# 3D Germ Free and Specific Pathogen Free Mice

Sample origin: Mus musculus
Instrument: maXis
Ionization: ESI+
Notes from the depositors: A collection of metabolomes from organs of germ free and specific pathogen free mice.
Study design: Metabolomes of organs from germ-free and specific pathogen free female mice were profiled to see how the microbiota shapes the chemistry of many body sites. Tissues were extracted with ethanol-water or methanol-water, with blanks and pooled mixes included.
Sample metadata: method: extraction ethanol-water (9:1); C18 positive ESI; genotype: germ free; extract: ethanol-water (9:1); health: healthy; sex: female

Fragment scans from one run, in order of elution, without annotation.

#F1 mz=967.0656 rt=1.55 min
923.0173, 291
922.0143, 999
921.7733, 151
825.6602, 133
803.5119, 128
793.7430, 125
725.9252, 176
668.6752, 128
588.6088, 151
361.1728, 125
249.1268, 140
234.9066, 107
211.0911, 138
157.0880, 161

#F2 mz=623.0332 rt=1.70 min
623.0316, 715
558.0087, 628
539.9959, 999
508.7033, 500
465.7537, 413
455.9747, 439
445.8681, 413
432.8396, 422
412.0213, 474
383.0659, 430
377.9592, 568
354.0237, 430
268.7243, 439
237.0229, 413

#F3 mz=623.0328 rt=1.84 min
623.0361, 999
619.1471, 380
558.0146, 440
547.0284, 440
540.0054, 671
477.9930, 567
475.9962, 388
455.9904, 395
408.9728, 447
398.8339, 373
382.9611, 500
374.9127, 432
212.9177, 447
181.0452, 656

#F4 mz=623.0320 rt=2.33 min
623.0287, 935
565.6788, 807
559.0189, 704
540.0303, 691
539.9970, 935
451.1766, 691
441.0125, 717
438.8069, 717
393.9776, 730
325.9253, 794
296.8853, 781
225.1158, 691
168.0196, 832
143.1135, 999

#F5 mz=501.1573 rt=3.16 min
501.1559, 999
471.1140, 75
369.1213, 147
348.3502, 66
338.7050, 66
281.0925, 66
264.0071, 67
263.1358, 77
253.0452, 100
210.0586, 106
196.0316, 78
193.0871, 73
181.0565, 68
124.0462, 66

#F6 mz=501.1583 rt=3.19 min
501.1574, 999
432.9266, 59
411.1358, 59
364.7293, 61
326.0726, 60
318.0914, 61
317.0789, 59
291.1186, 58
284.1672, 60
266.9807, 59
177.0105, 67
172.0449, 65
165.1055, 61
95.0897, 83

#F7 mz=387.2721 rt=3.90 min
336.1672, 132
328.1069, 123
312.0937, 123
304.8495, 127
247.1010, 123
245.1208, 115
239.1574, 115
218.1409, 119
215.0227, 136
205.1335, 999
187.1643, 160
178.1201, 140
145.9787, 134
145.0699, 119

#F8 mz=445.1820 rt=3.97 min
402.8088, 90
365.1502, 92
350.8662, 129
334.8782, 103
301.2093, 97
274.9772, 95
262.0340, 97
234.0786, 132
233.0775, 999
185.0519, 92
139.0783, 87
131.0062, 92
109.0707, 137
83.0893, 102

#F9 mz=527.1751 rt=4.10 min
361.2562, 104
321.0381, 102
317.1747, 94
271.1312, 95
265.1874, 94
243.0342, 105
199.0676, 168
187.0856, 111
185.0800, 241
182.0544, 112
181.0509, 999
177.8895, 102
154.0605, 123
153.0574, 149

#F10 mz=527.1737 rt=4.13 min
524.2153, 99
343.1018, 99
302.0725, 127
278.9835, 102
207.1074, 110
201.0703, 95
199.1134, 94
199.0630, 150
185.0828, 332
181.0521, 999
176.1176, 97
153.0581, 230
133.0848, 99
109.0666, 104

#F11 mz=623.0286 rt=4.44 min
621.4067, 999
558.2290, 896
528.8729, 700
519.4977, 758
459.0302, 700
443.7887, 700
437.1389, 723
373.2094, 689
363.1744, 792
350.7513, 689
267.1495, 689
263.1618, 712
245.0838, 758
145.0509, 758

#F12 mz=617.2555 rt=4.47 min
617.2582, 999
615.3441, 130
563.3033, 127
459.1154, 138
430.9435, 134
428.2408, 125
330.1412, 146
267.9721, 132
265.1357, 125
239.1822, 127
179.1085, 130
124.0861, 288
123.1204, 148
107.0510, 132

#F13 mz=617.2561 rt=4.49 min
617.2537, 999
615.2418, 153
371.1922, 98
350.8443, 89
301.1407, 103
283.1761, 103
283.1092, 98
245.1398, 106
203.1107, 94
198.0659, 87
196.0983, 97
195.1033, 87
150.1023, 97
83.0876, 98

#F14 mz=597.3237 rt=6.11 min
597.3217, 999
595.3575, 220
594.2510, 138
438.2992, 163
413.2098, 142
410.2183, 287
401.0281, 147
394.6922, 147
345.2078, 205
323.1822, 140
227.1258, 161
171.1106, 155
164.9293, 216
140.0766, 207

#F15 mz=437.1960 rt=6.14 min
437.1935, 999
346.2130, 91
310.0430, 110
307.1587, 84
295.1548, 88
290.2204, 98
270.0847, 90
259.0984, 85
239.0869, 87
235.1746, 99
218.1557, 90
207.0360, 113
201.0927, 93
113.0655, 110

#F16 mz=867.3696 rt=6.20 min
455.1653, 140
454.1678, 314
453.1674, 999
437.1937, 87

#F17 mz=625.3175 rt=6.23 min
625.3179, 999
623.3049, 110
622.0261, 245
455.2168, 107
439.2174, 138
438.1939, 136
437.2133, 466
395.2332, 107
345.2741, 104
228.1380, 216
201.1296, 109
189.1139, 106
146.0965, 98
127.1179, 98

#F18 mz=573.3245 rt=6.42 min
555.3114, 171
385.2167, 212
384.2729, 152
338.1187, 205
337.1044, 999
261.1406, 169
261.1119, 244
257.1152, 195
245.1366, 261
175.9753, 166
171.1179, 150
169.0957, 150
142.9488, 162
125.1023, 282

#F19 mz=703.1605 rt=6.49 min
465.9041, 78
425.0732, 100
409.0565, 525
408.0582, 197
407.0562, 999
399.0721, 83
391.0462, 145
390.0489, 131
389.2235, 154
389.0468, 365
345.0861, 82
337.1065, 138
278.0881, 87
179.0075, 90

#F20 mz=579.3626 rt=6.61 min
527.3429, 83
338.1109, 84
337.1116, 91
323.1706, 93
309.2085, 85
302.1787, 270
301.1782, 999
263.1233, 91
262.1633, 85
255.1780, 81
182.1059, 112
171.0920, 116
149.0667, 92
133.1102, 109

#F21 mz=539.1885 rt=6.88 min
539.1874, 999
419.2309, 124
327.1647, 133
317.2174, 130
276.1524, 135
271.1739, 156
247.1795, 122
247.1139, 128
245.1088, 122
237.1148, 128
184.0746, 141
171.1050, 128
142.9686, 135
142.9495, 133

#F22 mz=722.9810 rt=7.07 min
365.1316, 295
315.1921, 354
291.2307, 726
276.1588, 388
273.2225, 310
208.1359, 338
178.1136, 338
177.1138, 999
175.0988, 518
134.0958, 316
133.0912, 996
124.0884, 267
102.0732, 478
89.0649, 500

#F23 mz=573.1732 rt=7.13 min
573.1732, 999
452.1486, 78
451.1279, 74
424.8951, 53
415.2842, 58
385.2195, 57
305.2109, 144
301.1488, 54
233.0802, 134
215.1133, 65
199.1557, 53
159.1153, 56
149.0631, 89
135.0851, 53

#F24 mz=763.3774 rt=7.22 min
589.3035, 119
447.2958, 105
423.2676, 170
423.2359, 150
422.2842, 112
422.2364, 339
421.2323, 999
366.1400, 129
365.1342, 695
318.7873, 104
315.1538, 110
295.1682, 110
184.0743, 109
157.1105, 122

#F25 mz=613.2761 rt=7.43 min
581.4170, 99
421.2274, 102
419.6949, 108
390.2894, 105
348.1502, 103
337.1078, 419
336.1291, 179
335.2065, 122
335.1268, 999
333.2419, 99
333.0080, 142
302.1465, 114
301.1414, 252
245.0994, 106

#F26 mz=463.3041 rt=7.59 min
463.3002, 999
449.3253, 143
377.2063, 127
345.2486, 121
337.2912, 123
327.2151, 125
181.0880, 127
171.0660, 157
170.0873, 115
167.0780, 153
164.9316, 222
124.9423, 131
97.9996, 129
97.1064, 145

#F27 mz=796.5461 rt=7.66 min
796.5429, 999
726.4833, 220
677.4068, 217
655.6226, 224
577.3596, 246
537.0690, 228
513.2103, 232
499.1277, 209
487.3057, 268
475.1096, 257
440.2615, 224
361.2678, 235
249.8650, 232
164.9318, 323

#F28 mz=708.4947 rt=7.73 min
708.4932, 999
688.8895, 149
498.8929, 142
432.2655, 161
422.2893, 146
393.2604, 161
309.1306, 161
291.9301, 163
279.8314, 175
217.1225, 168
216.0035, 156
196.7702, 149
164.9396, 204
96.9263, 149

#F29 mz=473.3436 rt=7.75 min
473.3440, 999
471.2827, 70
385.2673, 79
374.3239, 77
330.9182, 85
315.1779, 69
291.9705, 67
241.2035, 69
212.2540, 70
161.0063, 83
134.0658, 75
125.0023, 79
116.0546, 66
63.0005, 96

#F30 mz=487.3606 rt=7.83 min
487.3582, 999
389.2416, 73
383.2021, 73
309.1477, 72
278.8676, 73
261.1085, 74
254.1026, 78
221.9300, 88
147.1170, 98
143.9852, 79
142.9542, 79
121.0822, 81
113.8595, 78
107.0481, 130
